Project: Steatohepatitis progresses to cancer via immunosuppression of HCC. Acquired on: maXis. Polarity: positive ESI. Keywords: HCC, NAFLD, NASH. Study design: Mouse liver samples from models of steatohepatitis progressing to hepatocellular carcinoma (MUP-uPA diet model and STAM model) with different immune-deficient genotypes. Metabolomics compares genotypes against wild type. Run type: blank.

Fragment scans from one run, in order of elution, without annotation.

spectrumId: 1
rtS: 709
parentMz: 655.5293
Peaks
121.0938=3 / 123.0410=3 / 133.0933=3 /
161.0960=4 / 171.9475=3 / 200.0180=3 /
206.1564=3 / 233.1625=3 / 235.2049=4 /
245.2260=3 / 248.1693=3 / 263.2441=4 /
309.2796=3 / 311.2897=7 / 335.2916=5 /
359.2684=3 / 441.4228=3 / 443.1292=4 /
617.5488=12 / 618.5657=5 / 653.5169=8 /
655.5297=100

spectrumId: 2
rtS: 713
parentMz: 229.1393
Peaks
108.0466=19 / 117.0541=11 / 129.9706=29 /
163.9633=9 / 189.1117=11 / 229.1387=100

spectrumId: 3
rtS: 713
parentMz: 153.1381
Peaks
135.9281=12 / 153.1355=100

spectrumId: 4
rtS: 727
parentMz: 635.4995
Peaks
125.0593=10 / 125.0971=9 / 151.1486=12 /
175.1507=9 / 263.2342=15 / 328.2372=27 /
348.2935=8 / 363.3197=9 / 426.3520=10 /
552.6273=9 / 557.5024=10 / 571.5253=10 /
573.5236=8 / 613.4249=9 / 616.5332=9 /
617.5452=35 / 618.5666=9 / 632.3290=10 /
633.3168=13 / 633.4783=18 / 633.5348=26 /
635.4995=100

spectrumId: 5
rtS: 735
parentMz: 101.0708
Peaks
98.5127=10 / 101.0703=100

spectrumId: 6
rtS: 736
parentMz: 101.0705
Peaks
98.0056=11 / 101.0711=100

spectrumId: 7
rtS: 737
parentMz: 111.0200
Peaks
88.0056=67 / 91.0084=5 / 97.0091=100 /
97.0802=8 / 97.9898=10 / 98.0048=16 /
100.0139=22 / 101.0097=14 / 106.0153=78

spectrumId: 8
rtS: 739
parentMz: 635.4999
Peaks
135.0796=6 / 173.1017=4 / 262.2574=4 /
307.2610=5 / 309.2886=7 / 328.2356=13 /
329.2355=5 / 330.2468=20 / 331.2526=10 /
449.3503=4 / 451.4050=5 / 487.3239=4 /
571.3686=5 / 573.5219=4 / 576.4737=5 /
617.5583=7 / 618.5591=5 / 632.4366=5 /
632.5179=9 / 633.4784=9 / 633.5551=13 /
635.4948=100

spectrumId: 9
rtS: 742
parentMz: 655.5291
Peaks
94.0778=2 / 95.0839=1 / 275.1551=2 /
280.2493=2 / 282.2347=1 / 307.2833=1 /
310.2941=2 / 346.2515=2 / 349.3203=2 /
399.7907=1 / 410.2687=2 / 573.5161=2 /
587.4054=1 / 587.9420=1 / 617.5506=3 /
618.5679=2 / 638.5718=3 / 650.4820=2 /
651.9354=2 / 652.4735=2 / 653.5286=8 /
655.5301=100

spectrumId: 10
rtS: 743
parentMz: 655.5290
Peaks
81.0283=1 / 95.0903=2 / 202.9887=1 /
275.1573=2 / 289.1740=3 / 291.1141=1 /
301.0887=2 / 309.2807=2 / 347.2919=2 /
361.2839=1 / 433.3973=1 / 469.4034=1 /
526.3546=1 / 543.4233=1 / 572.5020=1 /
573.4066=1 / 573.5022=1 / 577.4905=1 /
617.5496=5 / 638.6068=1 / 653.5133=6 /
655.5247=100

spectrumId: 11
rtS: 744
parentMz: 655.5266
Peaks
95.0855=1 / 109.1020=1 / 124.1266=1 /
179.1062=1 / 185.1275=1 / 281.2915=1 /
289.1754=1 / 290.1747=1 / 309.2708=1 /
310.2925=1 / 346.2478=4 / 380.7406=1 /
387.3824=1 / 433.4395=1 / 505.4428=1 /
543.4806=1 / 617.5580=1 / 618.5512=1 /
652.5236=1 / 653.5171=4 / 653.5751=1 /
655.5290=100

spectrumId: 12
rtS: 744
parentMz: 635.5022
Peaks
99.0812=4 / 134.1135=4 / 178.1620=6 /
253.8445=5 / 295.2715=5 / 309.2765=8 /
328.2359=10 / 329.2352=11 / 330.2505=5 /
331.2578=6 / 339.2885=4 / 571.5110=6 /
615.5424=7 / 617.4869=4 / 617.5409=6 /
618.5500=5 / 632.4664=7 / 632.5236=7 /
633.4280=8 / 633.4556=7 / 633.5432=4 /
635.5000=100

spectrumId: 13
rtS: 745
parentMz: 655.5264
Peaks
149.8648=1 / 175.1424=2 / 180.1143=1 /
245.9651=1 / 247.1637=3 / 260.9990=1 /
263.1627=1 / 276.1425=1 / 290.1849=1 /
343.0441=1 / 346.2494=2 / 347.2475=1 /
419.3972=1 / 420.3666=1 / 508.4746=1 /
573.5247=2 / 617.5398=4 / 619.5615=2 /
636.5563=2 / 652.5291=3 / 653.5099=2 /
655.5304=100

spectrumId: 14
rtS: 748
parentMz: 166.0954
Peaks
124.0883=64 / 125.0642=8 / 125.0801=10 /
125.1035=5 / 126.0732=8 / 149.0801=6 /
166.0943=100

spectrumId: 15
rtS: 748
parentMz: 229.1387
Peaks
103.9611=4 / 118.9669=11 / 128.0969=14 /
142.9896=8 / 148.0895=7 / 163.9644=9 /
186.9804=9 / 190.0943=11 / 211.1262=7 /
229.1396=100

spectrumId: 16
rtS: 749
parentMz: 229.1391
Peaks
86.0610=9 / 119.9755=7 / 140.9911=11 /
148.0876=9 / 149.0661=8 / 160.0881=8 /
186.9767=21 / 187.9575=8 / 212.1246=13 /
229.1404=100

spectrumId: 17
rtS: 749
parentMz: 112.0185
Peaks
80.0002=13 / 87.9858=15 / 89.0014=59 /
90.0010=37 / 97.0088=100 / 98.0028=13 /
100.0114=50 / 101.0105=10 / 106.0148=72 /
107.0136=15 / 109.0192=64 / 110.0139=32

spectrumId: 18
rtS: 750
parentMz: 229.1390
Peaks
119.9779=7 / 145.9518=13 / 172.0797=6 /
189.1134=10 / 191.2316=4 / 211.0935=6 /
212.2308=6 / 214.0616=11 / 229.1380=100

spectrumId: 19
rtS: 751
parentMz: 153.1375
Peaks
77.0077=8 / 111.0759=7 / 116.9720=4 /
153.1361=100

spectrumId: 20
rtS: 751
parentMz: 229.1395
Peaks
119.9730=9 / 129.9664=14 / 130.0852=9 /
141.1229=10 / 142.9843=7 / 149.0664=12 /
163.9662=7 / 181.9731=5 / 186.9846=21 /
200.9667=7 / 201.1388=7 / 229.1374=100

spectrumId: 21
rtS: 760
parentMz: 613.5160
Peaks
119.0869=11 / 123.1200=11 / 124.0013=9 /
167.0860=9 / 219.0488=8 / 223.1277=34 /
252.2681=10 / 282.3240=10 / 321.2454=11 /
354.2899=10 / 382.9419=12 / 465.3651=9 /
502.4816=10 / 517.4362=10 / 543.4360=12 /
547.4567=9 / 589.5024=9 / 596.4518=10 /
610.4955=17 / 611.3929=18 / 611.5051=32 /
613.5159=100

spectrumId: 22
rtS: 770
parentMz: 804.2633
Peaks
124.9954=5 / 146.9787=7 / 184.0710=100 /
185.0750=8 / 218.1196=3 / 233.1747=4 /
299.0619=4 / 330.2766=4 / 371.0959=4 /
519.1772=3 / 521.1194=4 / 623.4964=3 /
635.4962=3 / 659.5905=4 / 663.5451=4 /
730.9778=4 / 800.5623=11 / 801.6553=3 /
801.9171=4 / 802.4584=3 / 802.5798=12 /
804.2516=8

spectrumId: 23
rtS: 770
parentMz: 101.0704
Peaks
101.0701=100

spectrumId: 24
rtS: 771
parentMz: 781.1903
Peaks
115.0866=8 / 164.0108=7 / 184.0713=100 /
225.0404=7 / 264.2695=12 / 283.0435=9 /
299.0644=10 / 355.0679=14 / 361.2733=25 /
362.2769=7 / 371.0995=11 / 373.0949=12 /
392.2897=12 / 637.5436=9 / 639.5776=11 /
640.5685=7 / 641.5225=8 / 778.5721=19 /
779.5209=9 / 779.5698=16 / 779.6287=7 /
781.1791=32

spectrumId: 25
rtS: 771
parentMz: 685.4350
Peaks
88.0507=2 / 131.0934=2 / 175.1309=3 /
184.9508=2 / 224.1763=2 / 244.1602=3 /
333.2750=2 / 375.2943=2 / 389.2401=2 /
496.2621=2 / 497.2590=2 / 615.5001=13 /
616.5061=3 / 648.4478=2 / 665.4745=2 /
681.5388=4 / 682.5447=11 / 682.6595=4 /
683.5541=14 / 683.6227=3 / 683.6863=2 /
685.4352=100

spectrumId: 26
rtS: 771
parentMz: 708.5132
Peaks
99.0789=9 / 175.1324=7 / 184.0708=20 /
327.0783=15 / 383.1391=39 / 439.2036=39 /
440.2032=15 / 495.2686=69 / 496.2638=16 /
551.3244=50 / 552.3345=12 / 607.3909=65 /
608.3920=34 / 641.5200=10 / 663.4482=67 /
664.4594=34 / 704.9754=8 / 705.5032=9 /
706.1439=42 / 706.4863=54 / 706.8180=30 /
708.5142=100

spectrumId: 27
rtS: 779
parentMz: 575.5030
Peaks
81.0740=3 / 83.0855=6 / 85.1024=5 /
95.0510=4 / 95.0837=4 / 96.0879=4 /
107.0812=4 / 111.1171=6 / 119.0838=3 /
137.1349=6 / 151.1472=3 / 166.1264=3 /
193.1567=3 / 225.1607=3 / 239.2328=5 /
241.1133=4 / 263.2339=5 / 311.2788=3 /
573.2772=3 / 573.4697=5 / 573.5051=6 /
575.5059=100

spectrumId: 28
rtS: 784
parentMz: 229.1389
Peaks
125.1126=6 / 130.1547=6 / 142.9867=6 /
148.0865=7 / 162.0994=5 / 163.9624=7 /
167.0697=5 / 181.9765=4 / 211.1213=6 /
229.1404=100

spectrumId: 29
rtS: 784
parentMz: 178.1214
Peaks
110.0590=11 / 119.0465=17 / 136.9283=5 /
137.0882=10 / 178.1249=100

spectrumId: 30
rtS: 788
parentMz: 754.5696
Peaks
93.0707=3 / 119.0838=3 / 120.0853=3 /
124.9997=4 / 147.9848=5 / 157.1198=3 /
164.0060=4 / 169.0728=4 / 184.0719=100 /
231.1330=3 / 257.0091=4 / 330.2760=4 /
339.2824=3 / 361.2769=7 / 362.2650=5 /
613.5589=17 / 614.5557=12 / 697.5043=4 /
751.5375=3 / 752.5056=4 / 752.5569=11 /
754.5638=12

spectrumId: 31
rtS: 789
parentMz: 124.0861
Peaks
78.8849=4 / 124.0864=100

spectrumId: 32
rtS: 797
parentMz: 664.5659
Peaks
176.0841=3 / 223.1308=3 / 228.1672=3 /
307.9744=4 / 351.2422=2 / 359.2889=3 /
372.2771=3 / 380.2566=4 / 463.4074=4 /
488.4465=3 / 525.3374=3 / 529.5154=2 /
600.5634=14 / 618.5811=3 / 649.4768=2 /
660.5425=3 / 661.4346=5 / 661.4629=4 /
661.5649=13 / 662.4576=5 / 662.5744=4 /
664.5668=100

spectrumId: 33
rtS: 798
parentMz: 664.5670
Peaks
89.0607=3 / 137.1292=4 / 265.2498=5 /
277.2581=3 / 282.2818=3 / 297.1877=3 /
365.7438=4 / 393.3137=4 / 419.9122=3 /
495.2720=4 / 511.5098=3 / 577.2931=3 /
580.5283=3 / 600.5579=4 / 653.2189=4 /
661.4790=4 / 661.5623=11 / 661.9609=4 /
662.4589=4 / 662.5205=4 / 662.5606=4 /
664.5688=100

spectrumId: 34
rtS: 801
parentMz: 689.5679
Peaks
101.0740=6 / 141.1216=6 / 184.0657=7 /
247.2138=6 / 331.2885=5 / 348.2932=7 /
437.7565=5 / 513.4263=5 / 578.5881=6 /
579.5884=5 / 587.3455=5 / 642.5811=11 /
643.5899=6 / 644.5853=8 / 668.5098=6 /
686.4390=21 / 686.5813=14 / 687.4473=11 /
687.5419=22 / 687.6027=11 / 687.6525=5 /
689.5675=100

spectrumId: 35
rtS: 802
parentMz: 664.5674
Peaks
90.0535=4 / 147.1199=4 / 148.0627=4 /
181.1239=5 / 207.0371=5 / 235.1598=4 /
239.0929=4 / 254.1812=4 / 264.2622=6 /
297.2724=4 / 337.2603=4 / 339.2789=4 /
523.4622=4 / 555.5209=5 / 600.5678=8 /
601.5722=7 / 650.6442=4 / 661.4708=7 /
661.5718=14 / 662.4446=7 / 662.5516=7 /
664.5692=100

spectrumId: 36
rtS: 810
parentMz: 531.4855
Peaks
89.0615=6 / 160.9611=5 / 193.1554=6 /
195.0553=4 / 251.1494=3 / 263.8145=3 /
276.1622=6 / 309.2255=6 / 354.2543=6 /
390.3061=4 / 451.2085=7 / 485.4121=6 /
528.3866=8 / 529.2495=6 / 529.3730=6 /
529.4078=8 / 529.8054=9 / 529.8883=5 /
531.4836=100

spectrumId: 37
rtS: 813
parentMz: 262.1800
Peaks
204.0085=11 / 246.1465=8 / 262.1785=100

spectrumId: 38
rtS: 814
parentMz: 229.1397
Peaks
138.0914=8 / 145.9507=7 / 163.9653=11 /
164.9632=3 / 181.9749=17 / 189.1161=8 /
229.1387=100

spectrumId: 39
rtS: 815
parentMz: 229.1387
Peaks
94.9430=7 / 114.9481=10 / 119.9758=8 /
143.9940=10 / 145.9548=24 / 163.9211=5 /
163.9638=11 / 186.9806=16 / 189.0956=9 /
189.1203=7 / 190.1023=5 / 229.1392=100

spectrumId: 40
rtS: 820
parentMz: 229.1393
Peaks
102.1345=4 / 114.0890=6 / 118.9717=4 /
119.9739=8 / 121.0982=7 / 125.0672=6 /
145.9526=5 / 163.9648=18 / 168.0717=8 /
184.8889=12 / 186.9769=6 / 188.1198=7 /
203.9475=9 / 213.1096=5 / 229.1391=100

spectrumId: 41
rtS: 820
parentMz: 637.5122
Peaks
131.0086=2 / 195.1406=4 / 251.1924=2 /
264.2741=3 / 273.1761=4 / 281.2664=3 /
291.1526=3 / 291.1895=3 / 310.3085=7 /
313.2923=3 / 327.3304=4 / 328.7580=3 /
330.2528=37 / 330.2962=3 / 331.2479=4 /
483.3405=3 / 573.5120=3 / 593.5974=4 /
593.7189=3 / 635.4222=2 / 635.5042=7 /
637.5168=100

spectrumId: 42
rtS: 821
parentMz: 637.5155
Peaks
159.1370=2 / 180.1132=2 / 193.1194=2 /
205.1513=1 / 270.9824=2 / 273.1835=4 /
274.1788=2 / 326.3447=2 / 327.3351=2 /
330.1651=2 / 330.2524=38 / 331.2512=7 /
332.2567=3 / 573.5262=3 / 574.5127=2 /
575.5450=2 / 578.6154=2 / 593.5989=3 /
611.9207=2 / 619.6145=2 / 635.4935=10 /
637.5147=100

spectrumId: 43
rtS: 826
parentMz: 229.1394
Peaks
119.9579=9 / 119.9738=6 / 131.0599=5 /
132.0777=7 / 145.9491=4 / 147.9540=5 /
148.0858=7 / 162.0787=4 / 163.9643=6 /
175.1045=8 / 181.9652=8 / 186.9818=37 /
190.1007=8 / 204.9930=5 / 211.1299=9 /
213.1061=6 / 229.1392=100

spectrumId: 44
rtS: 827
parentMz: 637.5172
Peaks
110.0357=3 / 129.0904=2 / 228.0801=2 /
263.2342=3 / 284.8694=2 / 310.3060=2 /
326.2069=2 / 330.2526=33 / 331.2546=9 /
341.2411=2 / 375.3629=2 / 469.3262=2 /
590.5277=2 / 594.5487=2 / 616.0049=4 /
620.6555=2 / 634.4061=2 / 634.5292=2 /
635.4447=2 / 635.4969=5 / 635.5825=2 /
637.5171=100

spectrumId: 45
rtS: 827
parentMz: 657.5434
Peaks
85.1007=4 / 175.0743=5 / 255.2821=3 /
265.2178=4 / 265.2488=5 / 265.2699=7 /
266.2716=4 / 270.2800=5 / 282.2780=13 /
283.2856=6 / 292.3046=5 / 300.2845=5 /
340.3050=4 / 409.2529=3 / 573.5881=4 /
588.5000=4 / 597.5151=6 / 618.6448=4 /
638.6001=15 / 639.6086=5 / 655.5261=25 /
657.5443=100

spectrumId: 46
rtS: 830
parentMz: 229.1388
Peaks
76.9357=12 / 101.9644=5 / 119.9741=24 /
137.0940=7 / 141.9814=7 / 142.9866=6 /
147.9461=8 / 149.0721=7 / 163.9569=15 /
172.0930=10 / 174.1103=8 / 181.9741=23 /
190.0970=8 / 216.1485=5 / 224.9705=10 /
229.1392=100

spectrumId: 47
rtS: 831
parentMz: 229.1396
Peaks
92.9802=6 / 119.9758=15 / 129.9750=8 /
142.9921=6 / 163.9615=16 / 172.0836=4 /
181.9733=6 / 186.9834=12 / 190.9763=5 /
229.1405=100

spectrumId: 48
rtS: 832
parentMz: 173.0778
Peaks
114.0775=13 / 134.0699=8 / 173.0753=100

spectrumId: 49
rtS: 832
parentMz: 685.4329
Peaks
155.0356=4 / 264.2677=11 / 282.2500=3 /
282.2826=7 / 292.2903=4 / 301.3117=6 /
310.3176=3 / 408.3361=3 / 509.5068=3 /
624.5371=3 / 625.0967=3 / 629.4705=6 /
665.4567=3 / 665.9475=3 / 666.6208=4 /
667.3459=3 / 681.5574=4 / 682.5891=3 /
682.6389=3 / 683.5497=26 / 683.6450=3 /
685.4350=100

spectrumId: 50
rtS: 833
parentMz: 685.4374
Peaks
124.0874=1 / 139.1459=1 / 243.9380=2 /
266.9730=1 / 282.2762=1 / 300.2940=1 /
310.2654=1 / 439.1874=1 / 450.4073=2 /
495.2649=1 / 505.0412=2 / 610.4035=2 /
627.8202=1 / 647.6180=1 / 648.6274=1 /
665.4735=3 / 666.6503=1 / 667.3319=1 /
667.6442=2 / 678.3021=1 / 683.5688=14 /
685.4362=100

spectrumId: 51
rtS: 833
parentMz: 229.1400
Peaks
119.9661=8 / 146.1168=15 / 148.0833=12 /
149.0724=7 / 163.9676=5 / 181.9765=16 /
186.9791=24 / 204.9882=9 / 206.9940=8 /
227.1263=6 / 229.1418=100

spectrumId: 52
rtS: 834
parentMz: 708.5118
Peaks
251.0439=5 / 327.0736=10 / 383.1413=29 /
384.1458=8 / 439.2039=56 / 495.2647=73 /
496.2737=31 / 551.3297=67 / 552.3313=21 /
607.3931=89 / 608.3887=28 / 609.3972=6 /
637.5205=8 / 639.5346=6 / 663.3929=5 /
663.4550=97 / 664.4590=37 / 705.4055=5 /
705.4489=8 / 705.5112=8 / 706.4114=5 /
708.5117=100

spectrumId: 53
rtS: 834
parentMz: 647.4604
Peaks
83.0846=2 / 116.9834=2 / 119.0833=5 /
147.1194=10 / 159.0250=3 / 189.1614=4 /
227.0296=2 / 291.1164=9 / 292.1138=3 /
347.1704=3 / 347.2927=2 / 348.1419=3 /
385.2323=3 / 441.2946=7 / 442.2988=4 /
558.4428=2 / 616.5489=2 / 634.6601=4 /
644.5829=3 / 645.5389=4 / 645.6042=2 /
647.4603=100

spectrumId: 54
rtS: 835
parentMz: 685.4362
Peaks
200.1287=1 / 207.0462=1 / 253.0283=1 /
316.9678=1 / 327.0815=1 / 384.1383=1 /
450.3172=1 / 467.2813=1 / 497.2748=1 /
547.3657=1 / 552.3361=1 / 605.3663=1 /
615.5329=1 / 640.5872=1 / 650.5681=1 /
670.9299=1 / 682.5444=1 / 683.3912=1 /
683.4257=1 / 683.5549=3 / 683.6833=1 /
685.4362=100

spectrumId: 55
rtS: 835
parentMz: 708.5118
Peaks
307.1147=6 / 327.0769=7 / 328.0778=5 /
383.1391=17 / 384.1382=7 / 439.2026=55 /
440.2068=8 / 495.2670=75 / 496.2692=25 /
551.3293=58 / 552.3315=25 / 607.3310=5 /
607.3915=68 / 608.3935=27 / 609.3945=6 /
637.5253=8 / 663.3909=6 / 663.4545=80 /
664.4016=4 / 664.4592=32 / 665.4589=7 /
708.5121=100

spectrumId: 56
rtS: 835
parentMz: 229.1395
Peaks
129.9678=9 / 130.0881=5 / 158.9639=10 /
167.0639=8 / 186.9794=9 / 187.9742=5 /
203.1365=10 / 204.9857=4 / 229.1415=100

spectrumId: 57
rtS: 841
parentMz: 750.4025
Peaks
99.0813=9 / 184.0694=33 / 317.0707=8 /
335.3385=8 / 387.2022=9 / 409.7863=10 /
472.1489=12 / 693.3570=12 / 694.7069=8 /
708.4976=9 / 708.9311=9 / 709.3809=100 /
709.5176=8 / 710.3846=55 / 711.3835=60 /
712.3862=23 / 746.1743=16 / 746.5176=29 /
746.8351=13 / 747.5076=20 / 748.5203=9 /
748.6022=11

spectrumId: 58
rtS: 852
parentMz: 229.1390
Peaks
119.9564=7 / 119.9744=13 / 149.9513=8 /
159.9663=9 / 165.9563=9 / 172.0835=15 /
173.1134=5 / 181.9779=12 / 186.9799=9 /
189.1154=11 / 229.1378=100

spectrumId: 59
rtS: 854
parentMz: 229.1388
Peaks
121.9643=7 / 129.9711=7 / 142.9948=8 /
145.9589=5 / 147.1211=7 / 148.0829=6 /
149.0733=8 / 161.0009=9 / 163.9655=21 /
186.9778=6 / 200.0827=7 / 229.1388=100

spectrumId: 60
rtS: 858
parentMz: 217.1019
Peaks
80.9459=14 / 135.0885=5 / 135.9275=6 /
158.0557=7 / 177.0280=10 / 177.0882=5 /
215.0572=5 / 215.1565=7 / 217.1024=100

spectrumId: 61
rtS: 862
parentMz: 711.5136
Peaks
90.9740=4 / 266.0613=4 / 272.1293=4 /
301.0511=4 / 309.2728=5 / 327.0714=5 /
327.2207=4 / 363.1514=4 / 373.2698=5 /
551.3285=10 / 626.3824=4 / 643.4152=4 /
643.5313=100 / 644.5300=60 / 645.5311=11 /
646.5559=6 / 663.4523=6 / 664.4703=5 /
665.5143=10 / 708.5671=5 / 709.3985=8 /
709.5605=6

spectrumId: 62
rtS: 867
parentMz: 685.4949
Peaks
90.9791=9 / 326.2582=3 / 336.1172=4 /
407.2769=3 / 431.3954=7 / 457.3525=3 /
585.5013=8 / 614.6242=3 / 617.5099=100 /
618.4262=4 / 618.5182=29 / 619.5139=18 /
620.0794=2 / 620.5797=5 / 620.9669=3 /
621.8338=3 / 651.4478=4 / 663.0268=5 /
682.4731=5 / 683.4291=3 / 683.4998=5 /
683.5612=16

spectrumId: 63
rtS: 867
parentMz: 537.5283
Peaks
240.2152=7 / 253.0332=4 / 253.0857=2 /
256.2602=2 / 278.8347=6 / 281.3058=5 /
282.2191=5 / 282.2453=4 / 282.2778=100 /
283.2504=4 / 283.2839=11 / 284.2877=5 /
299.3004=7 / 300.2991=3 / 311.3047=3 /
535.2579=4 / 537.5327=66
